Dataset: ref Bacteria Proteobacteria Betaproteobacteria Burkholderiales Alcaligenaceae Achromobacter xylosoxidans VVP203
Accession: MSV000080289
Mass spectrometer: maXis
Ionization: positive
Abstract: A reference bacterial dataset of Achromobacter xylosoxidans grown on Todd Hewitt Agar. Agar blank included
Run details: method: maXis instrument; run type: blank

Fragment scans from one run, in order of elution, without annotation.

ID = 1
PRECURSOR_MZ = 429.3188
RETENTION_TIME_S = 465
M/Z, Intensity
429.316, 999
111.083, 163
119.027, 143
79.001, 140
405.200, 132
158.027, 129
310.248, 129
180.890, 125
334.221, 125
324.318, 123
331.222, 123
373.147, 120
217.136, 116
309.282, 116
END

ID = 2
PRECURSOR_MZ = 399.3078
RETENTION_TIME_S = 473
M/Z, Intensity
399.306, 999
297.296, 125
304.671, 121
198.222, 111
338.296, 111
157.091, 105
230.069, 97
135.000, 93
135.044, 80
287.697, 80
342.264, 76
293.158, 74
377.673, 74
347.903, 72
END

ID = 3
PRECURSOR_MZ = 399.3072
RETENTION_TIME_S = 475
M/Z, Intensity
399.309, 999
217.101, 136
311.166, 134
171.024, 128
165.089, 122
269.242, 122
136.005, 111
283.256, 105
121.070, 103
308.248, 101
177.005, 97
97.072, 89
380.312, 89
361.077, 87
END

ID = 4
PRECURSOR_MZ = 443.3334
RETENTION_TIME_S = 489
M/Z, Intensity
443.333, 999
198.082, 187
211.112, 184
315.089, 176
83.061, 157
133.099, 149
236.154, 149
175.030, 124
244.938, 118
283.260, 116
139.042, 113
222.038, 110
298.980, 110
383.323, 110
END

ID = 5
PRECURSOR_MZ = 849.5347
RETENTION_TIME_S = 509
M/Z, Intensity
519.259, 999
353.269, 179
521.273, 123
190.981, 121
520.266, 118
434.984, 115
501.805, 106
490.285, 101
579.550, 101
520.383, 99
452.086, 96
603.335, 92
259.164, 89
460.916, 87
END

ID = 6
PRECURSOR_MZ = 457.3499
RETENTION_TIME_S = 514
M/Z, Intensity
457.350, 999
109.102, 101
196.990, 94
169.046, 93
181.118, 90
175.169, 88
324.867, 87
128.070, 84
113.094, 82
430.997, 80
171.006, 76
319.295, 71
280.190, 68
283.257, 68
END

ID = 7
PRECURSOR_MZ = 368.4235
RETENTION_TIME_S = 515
M/Z, Intensity
368.425, 999
324.324, 197
349.013, 114
115.085, 109
186.907, 103
183.192, 98
164.102, 97
273.101, 97
156.139, 90
349.313, 88
213.156, 85
332.939, 83
110.103, 81
83.048, 78
END

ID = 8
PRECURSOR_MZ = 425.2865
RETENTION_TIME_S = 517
M/Z, Intensity
425.286, 999
343.125, 38
146.106, 36
82.943, 34
179.061, 34
190.191, 30
264.820, 30
423.199, 30
160.980, 30
299.176, 28
341.955, 28
358.155, 28
388.148, 28
242.842, 28
END

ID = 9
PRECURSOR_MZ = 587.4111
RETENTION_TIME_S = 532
M/Z, Intensity
587.411, 999
421.257, 187
189.036, 150
530.018, 141
354.209, 139
105.070, 137
234.148, 126
245.165, 123
232.127, 121
362.230, 121
585.384, 119
280.157, 117
246.137, 115
101.056, 112
END

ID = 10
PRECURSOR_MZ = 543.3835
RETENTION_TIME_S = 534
M/Z, Intensity
543.384, 999
541.355, 189
178.126, 171
86.097, 167
237.142, 165
316.183, 147
81.895, 143
186.940, 143
336.985, 143
122.055, 130
295.244, 130
80.024, 128
256.261, 128
161.015, 126
END

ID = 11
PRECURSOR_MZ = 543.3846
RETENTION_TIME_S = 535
M/Z, Intensity
543.379, 999
244.844, 134
540.861, 127
259.100, 116
541.516, 114
269.972, 110
184.891, 108
192.134, 105
359.194, 103
134.027, 101
111.077, 97
131.084, 97
485.314, 93
157.089, 90
END

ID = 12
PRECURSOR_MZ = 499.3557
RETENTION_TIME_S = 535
M/Z, Intensity
499.357, 999
335.217, 135
179.109, 126
441.221, 111
158.955, 98
357.142, 98
245.171, 89
135.111, 88
249.190, 86
464.756, 86
439.181, 85
442.291, 83
182.893, 80
365.320, 80
END

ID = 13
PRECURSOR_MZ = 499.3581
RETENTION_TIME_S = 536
M/Z, Intensity
499.361, 999
335.220, 263
459.432, 91
109.102, 82
251.051, 81
288.182, 79
243.119, 77
243.242, 74
267.015, 74
318.176, 74
306.812, 71
331.291, 71
336.220, 67
291.231, 64
END

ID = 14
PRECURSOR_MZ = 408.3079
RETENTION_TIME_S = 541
M/Z, Intensity
250.178, 999
178.120, 645
192.137, 599
94.027, 499
220.167, 347
251.180, 331
164.105, 329
266.173, 266
150.089, 257
206.150, 241
108.041, 221
236.161, 221
123.065, 174
283.264, 149
END

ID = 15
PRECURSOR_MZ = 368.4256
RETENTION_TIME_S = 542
M/Z, Intensity
368.423, 999
324.330, 259
325.330, 237
267.268, 126
183.188, 108
95.082, 103
123.078, 95
120.086, 85
131.089, 85
268.274, 85
299.127, 67
349.321, 67
208.228, 62
301.208, 61
END

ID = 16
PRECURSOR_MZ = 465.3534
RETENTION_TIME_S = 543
M/Z, Intensity
465.358, 999
353.229, 259
164.150, 188
237.114, 157
253.151, 157
463.277, 157
215.029, 147
244.767, 143
95.084, 138
119.088, 126
176.062, 126
250.139, 126
344.223, 126
131.077, 119
END

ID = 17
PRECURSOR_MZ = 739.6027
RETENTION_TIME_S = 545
M/Z, Intensity
381.298, 999
382.297, 278
737.493, 132
381.379, 118
344.939, 109
334.173, 94
200.121, 93
449.321, 91
175.143, 90
394.243, 90
697.491, 90
133.106, 88
736.463, 88
320.151, 87
END

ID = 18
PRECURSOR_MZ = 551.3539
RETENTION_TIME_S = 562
M/Z, Intensity
551.356, 999
439.226, 388
549.349, 369
185.076, 251
525.283, 215
444.518, 192
251.091, 173
335.217, 173
184.881, 168
186.093, 163
208.133, 159
217.157, 149
159.086, 142
204.825, 142
END

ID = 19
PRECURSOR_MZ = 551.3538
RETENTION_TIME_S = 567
M/Z, Intensity
551.353, 999
549.334, 417
185.080, 346
183.066, 316
167.069, 272
379.206, 235
491.337, 235
437.221, 218
490.487, 149
213.118, 147
325.095, 142
227.105, 138
285.274, 130
411.257, 130
END

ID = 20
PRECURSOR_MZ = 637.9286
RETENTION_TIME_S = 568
M/Z, Intensity
467.194, 999
636.394, 921
87.043, 843
635.396, 832
200.120, 777
287.178, 766
320.223, 733
407.288, 733
158.963, 699
175.138, 677
177.124, 677
258.165, 666
597.101, 666
307.157, 655
END

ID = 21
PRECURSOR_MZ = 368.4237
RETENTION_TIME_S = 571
M/Z, Intensity
368.424, 999
324.325, 192
93.071, 79
325.326, 79
184.923, 64
258.831, 61
219.954, 60
107.085, 54
72.890, 52
309.202, 52
91.979, 51
183.184, 50
121.101, 48
323.804, 47
END

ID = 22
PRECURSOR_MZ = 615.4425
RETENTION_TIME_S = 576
M/Z, Intensity
615.444, 999
613.375, 99
286.848, 94
256.193, 92
346.784, 92
95.088, 91
155.105, 91
237.108, 90
596.659, 90
87.043, 87
144.078, 87
447.356, 87
313.322, 86
247.130, 84
END

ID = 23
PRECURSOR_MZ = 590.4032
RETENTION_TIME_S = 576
M/Z, Intensity
590.403, 999
478.274, 512
310.309, 277
588.548, 245
587.540, 194
423.207, 152
505.338, 148
278.175, 136
460.282, 136
117.088, 134
311.298, 131
133.087, 129
471.220, 129
544.491, 129
END

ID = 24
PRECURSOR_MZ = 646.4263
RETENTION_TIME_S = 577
M/Z, Intensity
646.427, 999
586.407, 215
280.155, 181
234.148, 180
587.388, 141
644.416, 120
262.135, 118
235.140, 113
207.137, 110
590.385, 101
474.308, 100
466.185, 97
589.490, 96
284.818, 95
END

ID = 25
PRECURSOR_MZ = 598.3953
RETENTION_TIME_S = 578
M/Z, Intensity
598.394, 999
133.084, 291
384.730, 236
232.191, 205
204.142, 198
596.370, 198
596.601, 184
358.766, 179
144.078, 172
399.216, 172
220.117, 167
226.893, 167
188.099, 165
125.135, 162
END

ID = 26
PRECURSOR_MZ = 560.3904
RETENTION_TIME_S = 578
M/Z, Intensity
560.391, 999
448.268, 392
449.265, 245
500.366, 211
181.120, 205
182.123, 166
197.076, 141
236.128, 137
276.119, 121
177.088, 120
336.142, 109
558.374, 107
208.136, 101
121.025, 99
END

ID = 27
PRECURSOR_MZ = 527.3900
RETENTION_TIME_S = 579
M/Z, Intensity
527.392, 999
223.112, 128
371.165, 125
521.172, 105
137.055, 99
217.101, 94
427.011, 91
410.222, 90
184.883, 89
321.993, 86
473.333, 83
222.114, 81
452.526, 81
87.044, 80
END

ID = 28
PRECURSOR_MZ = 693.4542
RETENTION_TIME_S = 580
M/Z, Intensity
693.453, 999
211.094, 199
505.346, 140
437.209, 124
691.443, 114
506.352, 85
227.126, 46
505.416, 46
111.083, 42
331.247, 42
305.119, 41
561.398, 40
664.438, 40
323.153, 39
END

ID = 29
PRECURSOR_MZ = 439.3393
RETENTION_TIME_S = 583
M/Z, Intensity
439.339, 999
134.096, 171
96.058, 165
139.038, 147
200.876, 141
305.095, 128
435.217, 124
226.115, 113
283.146, 111
437.187, 111
324.885, 108
109.100, 104
303.129, 104
437.330, 104
END

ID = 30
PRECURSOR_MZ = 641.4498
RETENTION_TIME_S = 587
M/Z, Intensity
477.316, 999
641.449, 619
335.196, 235
478.317, 197
382.280, 190
317.185, 183
581.438, 179
232.135, 160
388.246, 150
442.320, 148
234.144, 138
584.393, 134
293.174, 126
469.305, 119
END

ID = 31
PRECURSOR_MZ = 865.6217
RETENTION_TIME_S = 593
M/Z, Intensity
865.618, 999
413.264, 401
863.564, 248
436.196, 182
472.239, 168
861.670, 168
547.282, 163
724.422, 156
444.782, 151
80.946, 148
163.126, 148
233.185, 146
370.185, 143
521.376, 141
END

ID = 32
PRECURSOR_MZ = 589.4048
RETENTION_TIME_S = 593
M/Z, Intensity
199.131, 999
301.141, 240
587.454, 170
287.205, 160
190.122, 154
200.127, 154
242.879, 145
117.092, 142
244.120, 140
378.218, 140
461.279, 138
125.129, 136
414.267, 133
210.053, 129
END

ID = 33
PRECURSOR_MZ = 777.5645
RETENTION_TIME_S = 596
M/Z, Intensity
777.568, 999
117.090, 154
175.128, 143
645.265, 134
258.153, 108
99.081, 105
157.109, 105
775.501, 102
215.142, 100
233.173, 100
216.056, 99
203.138, 97
691.424, 94
234.178, 93
END

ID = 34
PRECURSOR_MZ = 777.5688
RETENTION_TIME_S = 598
M/Z, Intensity
777.569, 999
775.508, 149
467.271, 146
175.132, 131
332.214, 127
186.129, 114
101.094, 109
157.129, 109
242.278, 107
244.161, 107
357.148, 106
455.291, 106
689.424, 106
117.090, 104
END

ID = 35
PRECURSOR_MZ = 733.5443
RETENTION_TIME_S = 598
M/Z, Intensity
733.547, 999
591.536, 378
87.049, 147
592.535, 144
200.119, 133
578.302, 119
95.092, 114
131.034, 114
137.106, 114
103.077, 111
438.287, 111
287.208, 109
240.919, 106
149.127, 102
END

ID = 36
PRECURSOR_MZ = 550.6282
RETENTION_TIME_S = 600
M/Z, Intensity
550.628, 999
355.252, 101
338.260, 95
225.132, 90
151.122, 89
299.348, 89
313.147, 89
87.046, 87
183.100, 84
176.067, 83
408.280, 81
278.129, 80
329.062, 77
296.327, 75
END

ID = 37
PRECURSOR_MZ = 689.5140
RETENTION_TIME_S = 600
M/Z, Intensity
689.515, 999
687.503, 83
687.544, 83
632.450, 81
87.045, 79
687.451, 78
357.208, 76
670.968, 70
672.261, 70
211.138, 69
687.135, 69
133.086, 68
415.303, 68
578.216, 68
END

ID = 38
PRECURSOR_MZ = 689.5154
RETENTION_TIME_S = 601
M/Z, Intensity
689.512, 999
686.435, 196
632.454, 147
687.495, 76
227.137, 73
610.461, 73
520.317, 70
135.116, 67
633.458, 65
353.349, 64
240.050, 63
157.081, 60
686.504, 58
348.181, 57
END

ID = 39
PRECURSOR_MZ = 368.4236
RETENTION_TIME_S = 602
M/Z, Intensity
368.424, 999
324.322, 214
325.335, 73
107.081, 57
305.946, 52
184.172, 50
325.362, 50
183.182, 49
98.079, 45
326.331, 37
181.851, 36
184.886, 36
350.328, 36
221.118, 35
END

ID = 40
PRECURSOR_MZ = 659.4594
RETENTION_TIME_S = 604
M/Z, Intensity
659.460, 999
599.438, 301
353.208, 109
270.150, 104
223.146, 103
657.439, 103
600.439, 101
99.082, 99
335.195, 95
547.332, 90
485.332, 73
322.221, 72
577.454, 67
381.268, 65
END

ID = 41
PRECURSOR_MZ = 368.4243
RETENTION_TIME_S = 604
M/Z, Intensity
368.424, 999
324.324, 195
325.332, 87
109.102, 58
183.185, 58
140.068, 54
156.181, 54
229.117, 46
67.089, 44
184.166, 41
168.204, 37
296.051, 37
140.957, 37
324.398, 33
END

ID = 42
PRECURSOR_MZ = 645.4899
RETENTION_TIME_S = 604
M/Z, Intensity
645.487, 999
587.380, 133
414.209, 117
518.471, 115
215.160, 107
247.164, 95
178.904, 94
642.458, 93
199.806, 91
643.527, 90
227.204, 85
117.090, 84
291.234, 84
361.213, 83
END

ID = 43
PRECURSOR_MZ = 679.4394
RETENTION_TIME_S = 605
M/Z, Intensity
679.440, 999
677.413, 392
677.545, 258
611.404, 241
551.401, 196
577.434, 190
381.268, 185
676.458, 181
465.340, 179
99.048, 177
640.452, 175
239.089, 173
371.168, 170
647.474, 164
END

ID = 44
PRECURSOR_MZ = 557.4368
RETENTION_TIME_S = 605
M/Z, Intensity
557.436, 999
555.377, 94
553.265, 62
117.053, 60
311.191, 59
134.023, 55
439.265, 55
89.065, 54
109.098, 54
203.076, 52
268.143, 52
389.179, 52
554.866, 51
461.415, 48
END

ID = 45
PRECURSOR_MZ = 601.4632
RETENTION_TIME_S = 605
M/Z, Intensity
601.463, 999
599.452, 137
598.907, 133
120.101, 127
433.360, 116
397.221, 107
242.282, 96
329.210, 93
529.012, 93
302.810, 90
599.509, 90
343.129, 89
519.078, 89
510.746, 83
END

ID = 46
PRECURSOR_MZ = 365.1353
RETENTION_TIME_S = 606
M/Z, Intensity
184.888, 999
227.882, 773
183.221, 752
183.186, 669
128.140, 546
213.185, 536
292.736, 505
313.281, 505
93.069, 484
253.932, 474
349.319, 463
352.385, 463
184.167, 453
363.177, 381
END

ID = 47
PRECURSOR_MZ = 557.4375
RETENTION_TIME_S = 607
M/Z, Intensity
557.436, 999
310.171, 44
515.109, 40
188.061, 39
438.782, 37
536.597, 36
225.108, 35
242.294, 34
555.924, 34
495.331, 33
306.969, 33
311.219, 33
554.866, 33
190.902, 32
END

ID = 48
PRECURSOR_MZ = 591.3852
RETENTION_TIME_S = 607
M/Z, Intensity
591.387, 999
193.050, 629
310.308, 353
481.275, 324
589.418, 290
213.076, 269
531.362, 262
589.357, 257
230.079, 228
285.129, 228
211.056, 221
214.083, 199
479.266, 192
533.369, 183
END

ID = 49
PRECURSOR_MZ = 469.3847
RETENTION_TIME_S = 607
M/Z, Intensity
469.385, 999
463.335, 90
410.242, 67
117.094, 65
184.891, 65
191.177, 62
467.435, 62
269.248, 58
311.096, 56
364.098, 56
329.232, 54
196.828, 51
427.274, 49
179.937, 47
END

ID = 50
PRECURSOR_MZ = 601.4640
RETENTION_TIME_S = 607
M/Z, Intensity
601.466, 999
322.157, 151
599.527, 142
599.401, 133
132.099, 128
211.167, 117
221.121, 115
586.086, 106
143.006, 105
436.229, 105
580.929, 105
598.890, 105
149.134, 103
178.997, 101
END

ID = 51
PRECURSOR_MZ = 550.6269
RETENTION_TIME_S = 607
M/Z, Intensity
550.625, 999
133.086, 147
547.375, 141
460.208, 111
97.103, 108
322.907, 108
86.096, 101
487.511, 101
145.084, 100
87.043, 97
485.345, 97
271.156, 94
548.492, 94
175.161, 92
END

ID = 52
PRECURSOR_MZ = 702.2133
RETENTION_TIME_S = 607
M/Z, Intensity
355.071, 999
356.069, 750
223.065, 667
429.095, 471
342.018, 324
430.078, 324
698.964, 324
359.027, 295
360.020, 270
389.336, 265
698.451, 265
285.010, 244
699.984, 238
299.063, 236
END

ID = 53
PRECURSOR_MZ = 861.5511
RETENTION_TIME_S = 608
M/Z, Intensity
415.176, 999
527.300, 474
471.236, 467
581.234, 379
528.302, 219
637.298, 188
416.176, 187
472.242, 160
731.415, 152
861.557, 145
582.237, 143
619.285, 130
693.365, 126
563.228, 123
END

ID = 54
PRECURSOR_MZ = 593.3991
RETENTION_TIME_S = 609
M/Z, Intensity
593.401, 999
591.385, 469
481.276, 216
479.257, 200
310.310, 194
327.334, 178
213.075, 166
533.376, 149
139.075, 146
185.084, 137
165.060, 122
311.316, 120
193.050, 114
214.077, 103
END

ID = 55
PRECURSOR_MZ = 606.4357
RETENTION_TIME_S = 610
M/Z, Intensity
322.164, 999
276.158, 215
434.289, 204
304.155, 197
606.435, 190
323.166, 170
546.408, 138
435.293, 131
603.410, 106
217.123, 105
117.096, 94
283.262, 86
604.410, 83
134.018, 73
END

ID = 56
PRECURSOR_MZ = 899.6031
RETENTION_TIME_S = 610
M/Z, Intensity
899.605, 999
219.173, 210
897.627, 181
117.092, 145
87.048, 143
261.178, 143
463.280, 143
181.086, 133
882.651, 126
69.042, 124
408.883, 124
895.515, 124
228.149, 122
327.208, 120
END

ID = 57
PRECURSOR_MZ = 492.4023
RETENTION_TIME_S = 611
M/Z, Intensity
270.242, 999
271.247, 222
490.444, 107
489.292, 95
492.404, 63
489.436, 61
394.401, 60
109.102, 58
346.148, 55
292.270, 53
264.038, 52
483.167, 52
254.215, 52
255.147, 50
END

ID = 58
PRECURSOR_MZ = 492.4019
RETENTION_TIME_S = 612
M/Z, Intensity
270.243, 999
492.404, 116
271.245, 106
271.278, 85
489.299, 72
336.798, 56
242.291, 50
231.282, 49
97.066, 46
107.967, 46
226.210, 46
184.097, 45
253.040, 45
311.040, 45
END

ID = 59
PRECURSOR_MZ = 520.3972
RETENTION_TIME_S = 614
M/Z, Intensity
250.145, 999
520.396, 893
296.146, 589
278.139, 584
191.106, 558
251.147, 523
209.118, 455
123.115, 328
408.277, 301
208.053, 262
279.140, 238
381.329, 206
204.154, 196
517.365, 196
END

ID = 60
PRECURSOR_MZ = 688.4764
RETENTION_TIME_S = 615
M/Z, Intensity
688.473, 999
686.446, 315
628.448, 192
308.146, 158
574.342, 153
371.237, 115
685.432, 100
251.088, 96
288.127, 96
429.290, 93
157.111, 87
269.052, 87
409.381, 87
228.084, 85
END

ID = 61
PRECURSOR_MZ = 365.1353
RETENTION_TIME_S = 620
M/Z, Intensity
157.099, 999
183.186, 890
299.076, 794
197.920, 766
97.064, 657
319.145, 643
365.130, 630
243.096, 602
111.081, 575
284.304, 383
244.114, 342
END

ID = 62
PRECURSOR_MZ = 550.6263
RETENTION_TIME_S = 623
M/Z, Intensity
550.628, 999
186.125, 91
521.957, 86
89.063, 85
252.841, 83
547.424, 77
363.321, 70
547.292, 68
313.175, 67
515.450, 66
530.540, 66
223.091, 65
346.144, 65
157.083, 64
END

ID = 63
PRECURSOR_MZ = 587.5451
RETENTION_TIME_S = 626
M/Z, Intensity
587.550, 999
585.412, 159
359.210, 139
107.963, 135
309.335, 133
377.206, 113
199.121, 111
204.911, 110
227.087, 110
143.108, 108
585.567, 108
161.015, 106
437.239, 104
371.165, 102
END

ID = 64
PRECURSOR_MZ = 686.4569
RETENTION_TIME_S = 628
M/Z, Intensity
686.457, 999
683.493, 475
684.500, 430
684.441, 395
229.144, 340
117.087, 292
519.362, 257
210.108, 232
646.380, 226
683.434, 224
186.125, 215
273.184, 210
302.209, 201
258.176, 196
END

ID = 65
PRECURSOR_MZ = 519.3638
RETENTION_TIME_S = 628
M/Z, Intensity
519.360, 999
516.357, 289
517.327, 237
407.232, 234
471.281, 172
192.060, 165
117.092, 163
218.075, 163
252.872, 163
461.386, 160
251.049, 158
517.074, 146
163.004, 141
295.118, 136
END

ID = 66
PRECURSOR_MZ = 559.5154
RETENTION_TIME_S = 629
M/Z, Intensity
559.516, 999
557.434, 339
515.320, 211
363.179, 204
284.819, 199
471.164, 172
69.011, 156
410.033, 149
270.162, 147
87.046, 144
399.248, 144
80.946, 140
557.393, 140
162.051, 137
END

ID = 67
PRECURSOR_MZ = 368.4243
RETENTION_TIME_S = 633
M/Z, Intensity
368.423, 999
324.323, 269
325.326, 139
350.321, 57
349.318, 48
189.837, 47
179.985, 46
183.185, 46
132.991, 44
205.021, 43
322.149, 43
284.291, 41
187.198, 39
366.316, 35
END

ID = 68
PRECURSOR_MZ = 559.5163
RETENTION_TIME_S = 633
M/Z, Intensity
559.514, 999
515.311, 136
557.445, 108
175.140, 58
470.318, 57
502.392, 55
332.014, 54
342.966, 53
360.292, 50
181.945, 49
412.968, 45
481.873, 45
166.089, 44
265.060, 44
END

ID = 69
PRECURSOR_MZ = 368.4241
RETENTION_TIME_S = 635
M/Z, Intensity
368.427, 999
324.328, 199
183.183, 88
325.330, 81
366.705, 66
366.222, 60
340.277, 55
146.163, 51
113.091, 48
119.084, 46
96.089, 44
349.332, 43
183.203, 43
292.110, 42
END

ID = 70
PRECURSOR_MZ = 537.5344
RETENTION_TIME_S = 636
M/Z, Intensity
282.278, 999
299.304, 185
283.282, 185
281.296, 171
300.307, 94
284.289, 82
537.540, 62
256.261, 50
371.165, 42
END

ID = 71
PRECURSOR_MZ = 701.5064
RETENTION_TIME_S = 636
M/Z, Intensity
701.502, 999
698.456, 255
589.381, 233
115.072, 225
255.154, 198
699.461, 177
215.140, 150
460.310, 148
108.085, 146
659.339, 142
649.409, 140
699.039, 140
302.147, 138
465.297, 138
END

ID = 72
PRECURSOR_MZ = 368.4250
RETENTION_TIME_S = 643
M/Z, Intensity
368.424, 999
324.324, 171
219.027, 50
184.186, 44
162.054, 39
184.886, 39
109.102, 38
93.073, 37
185.164, 36
167.149, 36
349.334, 35
254.199, 34
159.844, 32
211.800, 32
END

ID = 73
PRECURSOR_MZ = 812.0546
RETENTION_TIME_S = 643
M/Z, Intensity
200.120, 999
87.044, 491
117.092, 444
261.170, 391
203.133, 359
229.141, 266
176.142, 222
92.120, 210
287.196, 207
319.211, 207
383.269, 207
193.131, 205
185.115, 199
258.162, 196
END

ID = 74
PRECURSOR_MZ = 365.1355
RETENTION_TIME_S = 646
M/Z, Intensity
90.979, 999
166.158, 999
244.788, 985
125.093, 864
184.160, 810
96.099, 770
188.121, 770
227.027, 729
183.181, 688
334.719, 688
220.152, 648
267.844, 635
306.154, 635
283.112, 621
END

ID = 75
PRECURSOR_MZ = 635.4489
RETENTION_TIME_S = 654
M/Z, Intensity
635.448, 999
633.433, 370
523.321, 177
521.314, 117
524.323, 113
409.183, 95
137.106, 83
447.356, 83
487.406, 73
632.409, 73
402.098, 72
147.004, 68
633.359, 66
107.918, 62
END

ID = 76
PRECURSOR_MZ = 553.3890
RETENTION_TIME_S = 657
M/Z, Intensity
313.181, 999
553.386, 641
551.349, 377
550.631, 362
551.631, 251
314.184, 192
263.197, 105
315.176, 99
312.177, 74
421.243, 69
178.907, 64
349.325, 64
185.137, 62
135.005, 61
END

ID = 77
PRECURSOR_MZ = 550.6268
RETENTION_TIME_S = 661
M/Z, Intensity
550.624, 999
313.180, 269
164.946, 88
157.089, 76
469.163, 75
413.149, 74
263.193, 69
241.230, 68
133.983, 67
311.081, 67
333.160, 67
210.050, 63
317.198, 63
151.144, 61
END

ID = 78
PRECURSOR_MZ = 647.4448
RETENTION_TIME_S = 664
M/Z, Intensity
647.447, 999
645.492, 188
304.151, 139
286.145, 95
216.921, 90
645.417, 88
490.355, 77
115.075, 75
273.183, 75
325.950, 74
211.072, 73
305.164, 71
429.125, 70
142.949, 69
END

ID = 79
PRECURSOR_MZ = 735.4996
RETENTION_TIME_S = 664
M/Z, Intensity
735.498, 999
733.485, 234
239.091, 180
673.467, 171
638.401, 127
731.526, 127
97.101, 108
189.091, 104
243.152, 104
339.003, 100
622.370, 99
674.877, 99
546.841, 96
218.924, 94
END

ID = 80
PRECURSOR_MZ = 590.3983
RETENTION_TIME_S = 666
M/Z, Intensity
587.548, 999
588.550, 576
186.123, 165
519.147, 159
117.088, 150
463.957, 150
175.138, 148
239.241, 138
415.093, 133
556.352, 133
89.059, 131
176.063, 131
240.143, 129
406.940, 129
END

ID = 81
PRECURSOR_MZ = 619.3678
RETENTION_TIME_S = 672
M/Z, Intensity
619.363, 999
616.545, 198
326.309, 170
573.372, 163
123.082, 160
594.423, 158
617.371, 155
463.725, 151
575.375, 146
275.119, 143
569.311, 143
300.997, 141
210.048, 139
489.339, 134
END

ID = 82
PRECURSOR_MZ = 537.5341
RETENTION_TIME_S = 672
M/Z, Intensity
282.278, 999
281.290, 422
311.295, 312
299.308, 274
284.287, 183
169.028, 162
176.073, 152
275.069, 152
300.311, 152
196.951, 150
416.247, 150
535.312, 150
109.106, 145
498.380, 143
END

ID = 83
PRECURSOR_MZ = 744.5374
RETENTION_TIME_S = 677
M/Z, Intensity
744.537, 999
742.520, 197
308.147, 128
87.045, 117
684.524, 109
251.092, 103
688.505, 95
685.510, 89
244.176, 68
290.133, 68
631.399, 68
310.382, 65
632.418, 62
269.105, 60
END

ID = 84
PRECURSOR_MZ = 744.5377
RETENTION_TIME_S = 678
M/Z, Intensity
744.538, 999
684.515, 199
308.150, 131
742.529, 91
685.534, 86
632.407, 75
269.106, 70
687.480, 65
682.524, 51
423.269, 46
118.086, 45
304.973, 44
137.108, 43
82.943, 42
END

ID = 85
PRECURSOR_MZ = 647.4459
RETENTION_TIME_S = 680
M/Z, Intensity
647.447, 999
213.075, 308
535.329, 246
475.302, 236
589.427, 207
211.065, 182
474.297, 155
645.494, 148
645.545, 148
165.053, 146
361.198, 146
536.327, 139
391.292, 136
193.045, 131
END

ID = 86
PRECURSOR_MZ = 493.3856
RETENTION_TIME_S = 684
M/Z, Intensity
381.258, 999
493.382, 898
269.137, 321
382.261, 150
367.253, 136
459.317, 132
281.903, 125
327.006, 125
93.070, 123
177.983, 119
140.087, 117
146.015, 117
209.081, 113
491.302, 113
END

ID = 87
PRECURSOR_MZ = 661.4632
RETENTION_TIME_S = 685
M/Z, Intensity
658.499, 999
659.503, 664
661.462, 610
659.564, 264
298.210, 250
549.328, 214
83.086, 193
371.268, 186
573.831, 181
228.143, 167
545.415, 165
657.748, 165
434.252, 163
546.434, 160
END

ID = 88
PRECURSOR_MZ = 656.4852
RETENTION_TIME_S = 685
M/Z, Intensity
656.487, 999
254.139, 168
636.123, 139
199.133, 133
148.953, 124
246.883, 122
264.121, 122
585.582, 120
230.992, 118
328.752, 116
132.104, 114
612.004, 114
176.068, 110
545.443, 108
END

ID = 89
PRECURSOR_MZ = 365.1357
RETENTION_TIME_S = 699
M/Z, Intensity
183.186, 999
349.326, 938
365.140, 731
279.329, 719
363.170, 682
275.195, 609
211.101, 585
241.095, 573
191.152, 536
185.892, 500
329.838, 500
221.230, 463
228.164, 426
184.899, 402
END

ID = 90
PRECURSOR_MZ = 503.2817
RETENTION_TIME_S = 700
M/Z, Intensity
503.286, 999
501.348, 303
371.163, 227
458.270, 220
501.366, 201
457.277, 183
246.974, 178
355.130, 173
353.203, 143
367.196, 143
391.261, 143
355.212, 141
247.170, 130
169.046, 127
END

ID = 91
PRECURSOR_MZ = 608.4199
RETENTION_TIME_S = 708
M/Z, Intensity
608.420, 999
283.260, 159
402.273, 139
605.434, 129
287.128, 121
476.318, 114
273.207, 112
394.749, 107
467.307, 105
310.301, 101
372.131, 101
341.206, 98
606.656, 98
467.259, 96
END
